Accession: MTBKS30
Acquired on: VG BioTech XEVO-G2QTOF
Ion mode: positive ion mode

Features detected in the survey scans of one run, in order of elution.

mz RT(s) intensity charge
184.986 4 2.2e2 -
118.945 5 2.4e2 -
156.970 7 1.3e2 -
184.983 7 2.2e2 -
96.959 7 2.6e2 -
145.934 7 1.6e2 -
118.939 7 1.4e2 -
118.941 9 2.1e2 -
139.961 10 2.0e2 -
161.966 10 1.3e2 -
171.991 12 2.0e2 -
145.952 12 1.3e2 -
182.985 12 4.3e2 -
118.943 13 2.1e2 -
184.960 13 1.3e2 -
154.966 13 1.3e2 -
130.010 15 2.1e2 -
97.968 15 2.3e2 -
107.949 15 1.7e2 -
159.961 15 1.4e2 -
130.006 16 2.8e2 -
156.964 16 1.9e2 -
186.981 16 1.3e2 -
118.939 16 1.4e2 -
128.954 17 2.9e2 -
135.942 17 3.8e2 -
171.994 17 1.8e2 -
96.959 17 2.2e2 -
142.962 18 2.3e2 -
163.939 18 4.6e2 -
102.012 18 1.5e2 -
142.958 18 2.7e2 -
163.942 19 2.1e2 -
184.984 19 3.2e2 -
182.984 21 4.4e2 -
146.936 21 1.6e2 -
184.988 21 2.2e2 -
149.934 22 1.9e2 -
130.012 22 1.6e2 -
159.962 22 2.5e2 -
139.967 23 1.5e2 -
118.944 23 2.1e2 -
143.959 24 3.0e2 -
171.992 24 1.9e2 -
182.958 24 1.3e2 -
159.970 25 3.5e2 -
163.944 25 2.0e2 -
131.969 25 1.3e2 -
107.950 26 1.8e2 -
117.935 27 2.2e2 -
142.960 27 2.0e2 -
159.967 27 3.1e2 -
96.962 27 2.3e2 -
139.963 28 2.6e2 -
102.013 28 1.4e2 -
117.936 30 2.8e2 -
159.972 30 1.9e2 -
118.942 30 2.7e2 -
171.990 30 2.3e2 -
223.065 30 1.3e2 -
158.004 31 4.3e2 -
159.964 31 3.0e2 -
107.949 32 1.4e2 -
135.944 32 5.5e2 -
147.930 32 1.2e2 -
182.982 33 4.1e2 -
182.964 33 2.0e2 -
97.968 33 2.2e2 -
142.961 34 1.5e2 -
143.961 34 2.7e2 -
143.958 34 3.2e2 -
118.946 34 1.9e2 -
117.932 35 2.2e2 -
182.961 35 1.8e2 -
129.954 36 1.4e2 -
159.962 36 1.3e2 -
117.937 36 1.7e2 -
145.928 37 2.2e2 -
184.983 37 1.9e2 -
102.011 37 1.3e2 -
118.938 38 2.4e2 -
130.005 39 2.2e2 -
154.967 39 1.3e2 -
118.944 40 1.6e2 -
187.958 40 1.3e2 -
107.951 40 1.4e2 -
156.968 40 1.3e2 -
128.951 41 5.0e2 -
147.929 41 2.1e2 -
149.930 41 1.3e2 -
169.977 41 1.2e2 -
139.964 41 1.8e2 -
117.932 41 1.8e2 -
97.969 42 1.8e2 -
82.536 43 3.0e2 -
244.947 43 2.2e2 -
157.013 43 2.0e2 -
160.991 43 1.7e2 -
68.982 44 5.6e2 -
73.531 44 5.2e2 -
87.993 44 3.9e2 -
185.966 44 2.1e2 -
70.978 44 1.5e2 -
94.044 45 5.4e2 -
82.013 45 5.2e2 -
116.984 45 4.1e2 -
265.931 45 2.4e2 -
255.938 45 2.3e2 -
94.547 45 2.0e2 -
123.039 45 1.4e2 -
120.064 53 5.3e2 -
109.028 54 5.3e2 -
517.013 56 2.4e2 -
69.034 57 4.6e2 -
739.149 57 3.8e2 -
294.004 57 3.4e2 -
143.036 57 2.6e2 -
324.011 57 1.6e2 -
136.061 58 5.6e2 -
705.188 58 4.9e2 -
99.043 58 4.7e2 -
174.076 58 4.5e2 -
95.012 58 4.4e2 -
345.135 58 3.5e2 -
186.076 58 3.2e2 -
225.012 58 2.5e2 -
206.101 58 2.5e2 -
113.024 58 2.4e2 -
476.155 58 2.3e2 -
133.050 58 1.4e2 -
645.165 58 1.4e2 -
157.014 59 3.9e2 -
381.187 59 3.7e2 -
370.085 59 3.0e2 -
274.002 59 1.6e2 -
220.117 59 1.4e2 -
277.030 60 5.5e2 -
361.932 60 1.7e2 -
517.000 61 5.1e2 -
256.132 61 3.2e2 -
495.013 61 2.6e2 -
531.064 61 2.2e2 -
172.059 63 3.5e2 -
101.023 63 2.5e2 -
115.036 63 1.6e2 -
140.994 64 2.1e2 -
310.090 64 4.4e2 -
368.003 64 1.9e2 -
95.016 64 1.6e2 -
215.970 64 1.4e2 -
131.030 65 2.3e2 -
285.907 65 1.4e2 -
256.083 65 1.3e2 -
322.975 65 3.4e2 -
300.047 65 2.2e2 -
144.106 65 1.8e2 -
128.108 65 1.6e2 -
143.030 65 1.5e2 -
186.994 65 1.3e2 -
189.041 65 3.4e2 -
230.984 66 2.2e2 -
290.082 66 1.7e2 -
321.962 66 5.3e2 -
264.104 66 3.7e2 -
286.914 66 2.8e2 -
230.994 66 2.5e2 -
495.005 66 1.8e2 -
259.962 66 1.3e2 -
177.955 66 2.9e2 -
382.079 66 2.7e2 -
262.095 66 2.6e2 -
405.000 66 1.8e2 -
82.026 66 1.3e2 -
310.085 67 4.3e2 -
157.011 67 4.0e2 -
229.971 67 3.0e2 -
89.022 67 2.2e2 -
115.035 67 1.3e2 -
136.064 67 1.5e2 -
186.999 67 1.4e2 -
335.072 67 1.9e2 -
139.040 67 1.6e2 -
310.097 68 3.2e2 -
344.088 68 3.0e2 -
101.025 68 1.8e2 -
127.045 68 1.4e2 -
231.966 68 2.2e2 -
89.024 68 1.8e2 -
206.956 68 1.6e2 -
143.034 68 1.5e2 -
495.004 68 1.9e2 -
277.032 69 2.3e2 -
127.040 69 2.1e2 -
113.963 69 2.0e2 -
264.111 69 1.8e2 -
363.971 69 1.7e2 -
346.046 69 1.3e2 -
128.954 69 1.7e2 -
131.032 69 3.3e2 -
246.094 69 3.2e2 -
95.012 70 5.4e2 -
133.030 70 2.6e2 -
302.066 70 2.1e2 -
251.070 70 4.0e2 -
188.094 70 2.5e2 -
309.090 70 5.1e2 -
175.022 70 4.1e2 -
344.087 70 2.7e2 -
143.037 70 1.6e2 -
113.023 70 1.4e2 -
230.952 70 1.3e2 -
205.950 71 3.6e2 1
244.081 71 2.6e2 -
233.057 71 2.3e2 -
277.939 71 1.8e2 -
382.080 71 1.7e2 -
275.988 71 1.4e2 -
136.062 73 5.6e2 -
130.966 73 3.8e2 -
310.086 73 2.4e2 -
124.037 73 3.6e2 -
72.080 73 3.5e2 -
174.075 73 3.5e2 -
144.098 73 3.2e2 -
116.067 73 1.5e2 -
189.040 73 2.4e2 -
113.964 74 2.6e2 -
256.088 74 2.1e2 -
275.994 74 1.7e2 -
114.969 74 1.3e2 -
152.055 74 2.1e2 -
127.036 74 1.6e2 -
256.077 74 1.5e2 -
130.052 74 2.1e2 -
205.953 74 2.1e2 -
98.984 74 3.3e2 -
128.949 74 3.4e2 -
188.091 74 3.2e2 -
113.959 74 1.4e2 -
130.086 75 1.7e2 -
346.045 75 1.4e2 -
335.070 75 1.4e2 -
101.022 75 1.6e2 -
219.093 75 2.0e2 -
146.091 75 1.8e2 -
116.070 75 1.5e2 -
264.960 75 1.4e2 -
189.041 76 2.1e2 -
158.965 76 1.8e2 -
157.999 76 1.5e2 -
277.025 76 1.4e2 -
140.005 76 1.3e2 -
113.966 76 1.3e2 -
160.058 77 3.8e2 -
393.980 77 5.2e2 -
263.952 77 3.4e2 -
160.062 77 2.4e2 -
348.070 78 5.4e2 -
240.109 78 3.2e2 -
437.970 78 3.1e2 -
172.058 78 2.0e2 -
143.958 78 1.9e2 -
438.972 78 1.7e2 -
142.086 78 2.5e2 -
115.037 78 1.8e2 -
336.950 78 1.5e2 -
102.054 79 2.7e2 -
405.000 79 1.9e2 -
130.007 79 1.7e2 -
393.971 79 1.8e2 -
226.071 81 4.8e2 -
335.072 81 4.2e2 -
104.051 81 2.6e2 -
305.962 81 2.5e2 -
151.057 81 1.8e2 -
323.969 81 1.3e2 -
229.155 81 1.3e2 -
172.977 82 2.9e2 -
413.153 83 2.1e2 -
426.014 83 1.4e2 -
148.061 83 2.6e2 -
201.957 83 2.0e2 -
345.129 83 2.0e2 -
231.094 83 1.9e2 -
427.015 83 1.9e2 -
323.978 83 1.8e2 -
346.044 84 3.3e2 -
290.083 84 2.2e2 -
382.018 85 2.7e2 -
245.055 85 1.6e2 -
509.049 85 1.6e2 -
291.950 86 1.8e2 -
233.980 86 1.6e2 -
347.147 86 4.4e2 -
154.086 87 2.4e2 -
235.004 87 2.4e2 -
130.017 87 1.7e2 -
198.147 87 1.5e2 -
137.059 88 3.2e2 -
381.073 88 2.4e2 -
162.076 88 1.5e2 -
309.162 88 1.4e2 -
114.055 90 2.1e2 -
149.929 90 2.1e2 -
277.038 90 1.5e2 -
438.982 90 5.5e2 -
263.953 91 4.3e2 -
230.990 91 5.6e2 -
175.023 91 4.7e2 -
142.124 91 1.8e2 -
143.961 92 1.3e2 -
335.943 93 4.2e2 -
664.111 93 1.3e2 -
158.963 93 4.4e2 -
438.987 93 2.1e2 -
152.072 93 1.5e2 -
164.072 93 1.4e2 -
277.065 93 1.3e2 -
381.077 94 4.3e2 -
202.950 94 4.2e2 -
142.087 94 1.7e2 -
437.957 94 1.4e2 -
344.088 94 3.1e2 -
128.950 94 2.9e2 -
332.559 94 2.6e2 -
287.974 94 2.1e2 -
262.996 94 2.0e2 -
120.065 94 2.0e2 -
114.972 94 1.3e2 -
263.959 95 3.2e2 -
291.958 95 1.6e2 -
206.013 95 1.4e2 -
235.001 95 1.3e2 -
162.078 95 1.7e2 -
277.037 95 1.5e2 -
201.955 96 2.1e2 -
102.012 96 1.4e2 -
170.081 96 3.4e2 -
148.058 96 2.2e2 -
190.069 96 1.5e2 -
146.080 96 1.9e2 -
335.938 96 3.0e2 -
290.137 96 1.6e2 -
223.061 96 1.4e2 -
160.107 96 5.0e2 -
127.038 96 3.2e2 -
130.007 96 2.6e2 -
130.966 97 3.9e2 -
332.139 97 2.0e2 -
130.022 97 1.4e2 -
128.955 97 1.6e2 -
127.042 97 1.4e2 -
130.049 97 5.6e2 -
114.054 97 1.6e2 -
142.124 97 3.2e2 -
175.023 97 1.3e2 -
162.076 97 1.3e2 -
166.073 99 1.6e2 -
123.055 99 1.3e2 -
332.135 99 1.8e2 -
165.050 99 1.6e2 -
174.074 99 1.4e2 -
307.083 99 1.2e2 -
114.056 100 1.6e2 -
344.092 100 4.1e2 1
143.958 100 2.0e2 -
335.943 100 2.6e2 -
147.027 100 2.2e2 -
228.966 100 1.9e2 -
277.065 100 1.8e2 -
98.984 100 1.6e2 -
263.957 100 1.5e2 -
117.936 100 1.2e2 -
130.008 100 2.3e2 -
184.984 100 1.6e2 -
202.950 100 5.7e2 -
157.010 100 2.4e2 -
148.062 101 3.8e2 -
160.112 101 1.9e2 -
111.007 101 2.5e2 -
158.005 101 2.8e2 -
182.984 101 1.4e2 -
277.066 101 2.1e2 -
159.969 101 1.6e2 -
128.950 101 3.6e2 -
186.958 101 2.3e2 -
147.032 101 2.2e2 -
169.975 101 1.3e2 -
201.957 101 1.3e2 -
142.125 102 3.8e2 -
136.076 102 2.0e2 -
98.984 102 1.7e2 -
228.124 102 1.6e2 -
277.074 102 1.4e2 -
130.966 102 5.0e2 -
148.055 102 1.3e2 -
381.089 102 1.4e2 -
263.954 102 2.0e2 -
141.958 103 5.5e2 1
223.065 103 1.6e2 -
